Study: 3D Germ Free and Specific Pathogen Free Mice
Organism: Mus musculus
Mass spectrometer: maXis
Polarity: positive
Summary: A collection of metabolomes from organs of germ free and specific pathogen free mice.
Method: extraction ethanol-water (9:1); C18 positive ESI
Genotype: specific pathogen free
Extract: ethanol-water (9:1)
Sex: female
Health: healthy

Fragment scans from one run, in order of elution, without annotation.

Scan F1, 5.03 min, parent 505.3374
- strong (above 20% of base peak): 505.337
- weak (below 20%): 100.952	149.095	171.056	248.964	283.083	307.174	307.934	309.975	358.936	392.031	395.047	403.009	404.819

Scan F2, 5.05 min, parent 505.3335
- strong (above 20% of base peak): 505.333
- weak (below 20%): 89.061	215.141	222.065	227.130	259.086	280.031	287.040	303.074	379.289	406.981	447.293	461.180	484.892

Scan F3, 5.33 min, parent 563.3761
- strong (above 20% of base peak): 563.375
- weak (below 20%): 120.085	135.028	150.087	168.863	215.077	250.963	295.129	359.934	377.013	437.967	465.202	471.202	493.920

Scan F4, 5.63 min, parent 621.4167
- strong (above 20% of base peak): 621.419
- weak (below 20%): 98.951	150.111	236.891	239.044	267.032	331.235	407.085	407.234	480.242	489.086	540.999	558.302	585.174

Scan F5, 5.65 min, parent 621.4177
- strong (above 20% of base peak): 621.420
- weak (below 20%): 141.020	149.012	171.110	200.900	263.094	281.097	343.207	399.218	473.457	477.983	503.009	563.372	601.433

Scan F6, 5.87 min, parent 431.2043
- strong (above 20% of base peak): 133.065
- weak (below 20%): 107.086	121.045	123.088	128.963	204.884	204.921	291.079	299.138	331.217	337.264	346.164	354.206	429.015

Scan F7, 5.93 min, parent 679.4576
- strong (above 20% of base peak): 679.456
- weak (below 20%): 118.994	136.012	151.006	335.026	338.902	369.205	405.875	434.973	436.836	489.081	544.722	628.988	653.811

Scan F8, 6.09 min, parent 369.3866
- strong (above 20% of base peak): 268.265	269.268
- weak (below 20%): 105.043	147.128	159.005	175.112	179.043	243.090	280.931	291.093	303.188	324.369	336.995	349.326

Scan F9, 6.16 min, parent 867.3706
- strong (above 20% of base peak): 453.168	454.168
- weak (below 20%): 245.108	351.175	376.893	419.976	453.234	453.402	455.163	456.158	457.831	554.944	734.968	775.366

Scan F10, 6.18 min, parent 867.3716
- strong (above 20% of base peak): 453.167	454.170
- weak (below 20%): 245.800	393.445	437.190	452.699	455.178	456.167	457.168	562.670	607.068	634.289	829.089

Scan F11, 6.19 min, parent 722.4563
- strong (above 20% of base peak): 437.192	438.194
- weak (below 20%): 319.084	320.752	330.118	395.000	424.228	437.252	438.283	439.203	519.962	569.053	607.033	689.286

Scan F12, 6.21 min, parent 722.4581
- strong (above 20% of base peak): 437.193
- weak (below 20%): 322.246	355.023	433.151	433.399	437.119	437.251	438.096	512.794	521.047	522.663	554.884	624.967	681.911

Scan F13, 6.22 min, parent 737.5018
- strong (above 20% of base peak): 437.194	737.502
- weak (below 20%): 156.988	303.209	340.191	359.019	361.184	368.237	429.036	438.200	453.338	550.748	587.042	673.022

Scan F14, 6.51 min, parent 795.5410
- strong (above 20% of base peak): 795.542
- weak (below 20%): 116.968	282.285	359.934	364.956	431.910	433.010	442.262	455.249	547.031	582.998	642.496	705.443	738.103

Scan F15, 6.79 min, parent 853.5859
- strong (above 20% of base peak): 104.105	518.323	853.586
- weak (below 20%): 105.110	117.087	396.135	427.744	459.238	460.268	519.324	663.013	780.167	830.067	851.979

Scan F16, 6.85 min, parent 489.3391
- strong (above 20% of base peak): 489.340
- weak (below 20%): 99.986	145.103	157.011	346.231	365.149	366.142	371.158	372.162	401.170	405.159	419.184	421.182	469.323

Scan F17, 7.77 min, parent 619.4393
- strong (above 20% of base peak): 619.439
- weak (below 20%): 169.901	184.075	292.189	292.237	312.936	317.963	325.214	361.180	363.185	398.980	455.995	616.167	617.411

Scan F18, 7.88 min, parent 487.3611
- strong (above 20% of base peak): 487.363
- weak (below 20%): 80.948	142.931	152.064	207.041	233.082	268.191	286.008	287.246	314.915	322.260	371.159	372.181	468.359

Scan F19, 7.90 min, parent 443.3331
- strong (above 20% of base peak): 443.335
- weak (below 20%): 80.954	95.084	130.996	132.987	159.077	164.919	183.049	191.182	214.154	265.321	303.192	369.956	441.310

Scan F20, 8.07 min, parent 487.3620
- strong (above 20% of base peak): 487.360
- weak (below 20%): 111.085	151.031	159.007	191.113	192.065	205.966	330.042	337.217	350.263	419.174	431.237	453.211	485.400

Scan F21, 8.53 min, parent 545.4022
- strong (above 20% of base peak): 545.402
- weak (below 20%): 102.064	108.937	118.085	119.085	130.083	136.063	139.110	261.135	379.274	429.279	476.338	479.319	542.401

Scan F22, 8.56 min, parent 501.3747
- strong (above 20% of base peak): 501.372
- weak (below 20%): 80.950	173.996	201.069	204.060	297.212	330.986	360.025	366.865	381.981	384.187	457.274	460.165	490.155

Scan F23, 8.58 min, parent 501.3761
- strong (above 20% of base peak): 501.375
- weak (below 20%): 106.992	118.087	151.938	154.997	169.057	184.067	242.848	314.266	375.251	400.367	457.281	458.316	499.369

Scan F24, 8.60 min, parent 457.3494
- strong (above 20% of base peak): 457.349
- weak (below 20%): 85.026	95.088	106.085	163.015	163.033	168.022	181.008	203.132	287.842	313.279	315.088	315.165	414.256

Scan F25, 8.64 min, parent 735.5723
- strong (above 20% of base peak): 184.073	379.281	380.285
- weak (below 20%): 51.995	160.993	185.078	187.065	304.088	316.745	325.203	378.316	381.281	382.345	575.382

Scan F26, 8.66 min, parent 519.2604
- strong (above 20% of base peak): 81.072	519.260
- weak (below 20%): 139.070	189.057	211.088	267.150	291.154	325.207	363.180	380.312	429.435	454.096	516.401	517.360

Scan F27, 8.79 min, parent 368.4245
- strong (above 20% of base peak): 183.185	324.326	325.327	368.427
- weak (below 20%): 79.056	94.073	95.082	109.026	111.985	163.149	169.119	194.990	255.140	324.364

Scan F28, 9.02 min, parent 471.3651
- strong (above 20% of base peak): 471.365
- weak (below 20%): 123.083	155.094	165.162	211.125	225.121	229.075	246.121	298.341	340.972	341.307	341.777	350.252	382.191

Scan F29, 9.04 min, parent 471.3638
- strong (above 20% of base peak): 471.364
- weak (below 20%): 72.949	113.063	140.961	184.885	225.127	264.835	288.190	301.146	333.340	371.199	427.324	438.237	469.322

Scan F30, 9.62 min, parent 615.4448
- strong (above 20% of base peak): 615.446
- weak (below 20%): 118.966	135.114	203.127	267.033	311.293	311.328	314.330	347.197	415.285	527.190	611.887	612.409	613.380

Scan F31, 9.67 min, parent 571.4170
- strong (above 20% of base peak): 571.419
- weak (below 20%): 153.085	224.055	232.121	284.285	296.147	312.300	369.233	375.185	486.369	525.275	527.021	569.338	569.385

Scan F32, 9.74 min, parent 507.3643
- strong (above 20% of base peak): 270.173	507.367
- weak (below 20%): 172.147	243.242	251.120	279.160	283.176	313.266	320.143	320.189	330.982	347.248	370.139	434.355

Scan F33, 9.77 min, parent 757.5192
- strong (above 20% of base peak): 117.092	175.133	184.072	186.120	215.144	273.186	302.204	619.418	755.054	757.517
- weak (below 20%): 177.146	258.162	355.805	475.115

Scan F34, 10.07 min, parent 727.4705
- strong (above 20% of base peak): 203.129	229.141	685.433	686.432	687.433	727.473
- weak (below 20%): 87.044	99.082	115.082	171.100	264.189	557.044	698.469	725.502

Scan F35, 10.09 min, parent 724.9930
- strong (above 20% of base peak): 200.116	203.123	258.159	685.433	686.433
- weak (below 20%): 87.043	186.120	215.144	261.155	284.814	589.370	604.948	607.408	685.532

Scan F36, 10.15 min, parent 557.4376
- strong (above 20% of base peak): 557.441
- weak (below 20%): 87.049	119.952	138.176	247.980	286.808	317.155	327.782	342.774	357.145	536.831	541.734	555.171	555.487

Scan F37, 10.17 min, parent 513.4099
- strong (above 20% of base peak): 513.411
- weak (below 20%): 184.891	188.921	196.108	200.945	239.148	256.265	318.808	337.797	363.782	367.158	486.123	497.177	511.295

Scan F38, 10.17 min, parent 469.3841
- strong (above 20% of base peak): 469.383
- weak (below 20%): 89.061	154.080	192.186	217.187	221.110	239.163	317.109	321.165	338.207	427.320	438.895	467.335	467.799

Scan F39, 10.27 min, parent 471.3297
- strong (above 20% of base peak): 469.386	471.326
- weak (below 20%): 131.089	176.063	184.896	228.258	255.245	262.263	271.237	361.157	395.190	403.276	423.233	428.785

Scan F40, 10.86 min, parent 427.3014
- strong (above 20% of base peak): 427.304
- weak (below 20%): 80.950	175.064	226.954	242.836	244.882	256.033	300.966	316.681	324.322	359.180	390.195	425.286	425.353

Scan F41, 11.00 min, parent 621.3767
- strong (above 20% of base peak): 313.183	314.186	553.389	554.402	573.359	619.368
- weak (below 20%): 90.978	105.005	202.787	242.285	379.240	423.267	465.983	555.404

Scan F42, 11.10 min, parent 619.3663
- strong (above 20% of base peak): 157.120	313.179	619.366
- weak (below 20%): 137.059	158.968	197.112	205.049	218.916	289.119	315.177	400.734	451.018	551.331	553.379

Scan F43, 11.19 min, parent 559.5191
- strong (above 20% of base peak): 559.519
- weak (below 20%): 140.969	158.970	210.050	236.993	264.849	284.823	285.071	475.520	503.123	515.320	516.326	522.423	556.854

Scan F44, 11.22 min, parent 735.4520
- strong (above 20% of base peak): 735.446
- weak (below 20%): 132.996	208.956	217.120	258.165	290.944	496.841	509.387	515.462	567.315	614.501	663.464	669.057	733.488

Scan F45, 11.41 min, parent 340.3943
- strong (above 20% of base peak): 340.391
- weak (below 20%): 107.962	123.079	158.016	184.885	213.140	216.950	275.077	284.064	295.180	296.301	328.077	337.367	338.320

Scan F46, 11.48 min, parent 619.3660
- strong (above 20% of base peak): 616.578	619.368
- weak (below 20%): 115.078	128.960	176.063	232.994	247.208	374.974	381.961	457.274	459.257	536.652	573.418	615.821

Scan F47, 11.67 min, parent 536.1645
- strong (above 20% of base peak): 147.062	149.047	223.064	225.040	226.041	281.049	282.280	299.060	300.063	301.061	336.801	345.985	355.069	416.041

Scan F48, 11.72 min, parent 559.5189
- strong (above 20% of base peak): 90.976	515.317	559.518
- weak (below 20%): 158.964	182.964	216.918	217.915	229.949	251.162	268.811	353.239	413.659	431.908	503.279

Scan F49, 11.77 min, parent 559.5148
- strong (above 20% of base peak): 206.895	216.924	226.952	330.837	557.382	559.514
- weak (below 20%): 158.962	218.920	344.764	352.805	352.888	400.674	402.486	421.228

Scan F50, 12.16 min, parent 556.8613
- strong (above 20% of base peak): 97.103	158.959	162.868	204.980	208.910	216.919	218.919	235.047	304.966	355.989	530.843	553.853	554.363	554.841

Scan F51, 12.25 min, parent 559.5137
- strong (above 20% of base peak): 218.921	559.514
- weak (below 20%): 158.967	161.016	170.933	184.885	190.912	216.922	259.092	266.844	515.310	556.359	557.330	557.442

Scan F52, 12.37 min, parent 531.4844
- strong (above 20% of base peak): 158.963	226.950	531.483
- weak (below 20%): 138.909	288.710	324.892	326.876	341.829	363.803	372.234	381.795	447.777	471.820	507.854

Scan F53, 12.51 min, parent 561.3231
- strong (above 20% of base peak): 515.317	559.380	559.517	561.329
- weak (below 20%): 80.947	102.977	158.965	209.974	226.953	335.966	359.973	412.947	516.327	516.388

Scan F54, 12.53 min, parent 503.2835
- strong (above 20% of base peak): 162.998	457.277	501.337	503.283
- weak (below 20%): 90.976	148.843	160.029	184.900	226.950	228.951	333.839	387.249	399.238	501.385

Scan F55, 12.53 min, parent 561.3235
- strong (above 20% of base peak): 559.382	559.515	561.325
- weak (below 20%): 138.104	190.993	207.903	282.282	371.242	391.745	430.962	447.744	515.237	515.311	536.391

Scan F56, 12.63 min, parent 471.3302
- strong (above 20% of base peak): 471.326
- weak (below 20%): 82.944	107.973	129.985	149.994	160.983	189.052	210.046	224.865	245.133	337.739	366.972	469.397	469.443

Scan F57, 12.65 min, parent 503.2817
- strong (above 20% of base peak): 184.885	399.236	457.277	503.285
- weak (below 20%): 123.114	134.021	198.997	226.952	242.006	242.845	250.878	335.223	411.271	501.374

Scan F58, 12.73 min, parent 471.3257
- strong (above 20% of base peak): 471.329
- weak (below 20%): 98.923	115.054	172.133	176.063	234.894	242.888	275.044	283.264	313.157	315.137	469.341	469.382	469.787

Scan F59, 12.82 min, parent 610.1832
- strong (above 20% of base peak): 221.083	226.951	239.093	241.089	281.050	285.011	299.065	355.069	356.073	357.068	400.991	415.038	419.012	420.995

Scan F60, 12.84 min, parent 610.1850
- strong (above 20% of base peak): 147.066	221.085	239.096	285.010	299.061	300.065	355.071	356.070	357.070
- weak (below 20%): 149.047	240.098	241.093	281.055	418.992

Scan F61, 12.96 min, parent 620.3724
- strong (above 20% of base peak): 190.899	205.160	208.973	218.052	221.977	313.182	357.134	403.153	415.228	559.526	594.914	617.403	618.611	620.369

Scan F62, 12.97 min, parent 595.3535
- strong (above 20% of base peak): 537.396	538.394
- weak (below 20%): 80.946	87.045	158.942	210.052	226.959	287.148	311.278	362.965	439.233	439.299	494.994	539.399

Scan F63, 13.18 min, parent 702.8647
- strong (above 20% of base peak): 226.952	362.926	430.918
- weak (below 20%): 158.964	175.141	216.965	219.031	228.954	294.938	371.743	416.192	498.908	582.864	625.399

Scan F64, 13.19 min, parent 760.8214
- strong (above 20% of base peak): 184.072	200.952	216.924	226.951	243.292	352.892	362.924	420.884	488.783
- weak (below 20%): 131.896	218.746	301.201	372.898	421.897

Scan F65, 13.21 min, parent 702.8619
- strong (above 20% of base peak): 226.951	362.924
- weak (below 20%): 90.975	158.965	221.139	226.985	227.961	228.956	243.946	276.929	294.935	423.167	430.913	431.925

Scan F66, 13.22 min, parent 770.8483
- strong (above 20% of base peak): 226.952	362.926	430.913
- weak (below 20%): 90.977	158.963	227.956	276.926	294.936	363.917	364.934	498.909	566.887	634.883	703.031

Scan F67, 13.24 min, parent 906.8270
- strong (above 20% of base peak): 226.952	362.925	430.916	498.901
- weak (below 20%): 90.976	131.087	131.898	198.952	329.202	480.918	536.938	566.885	636.885	694.813

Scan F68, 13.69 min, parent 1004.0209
- strong (above 20% of base peak): 264.871	740.173	780.811	860.599	943.993	945.002
- weak (below 20%): 102.881	131.976	150.934	205.038	442.375	548.026	821.072	946.044
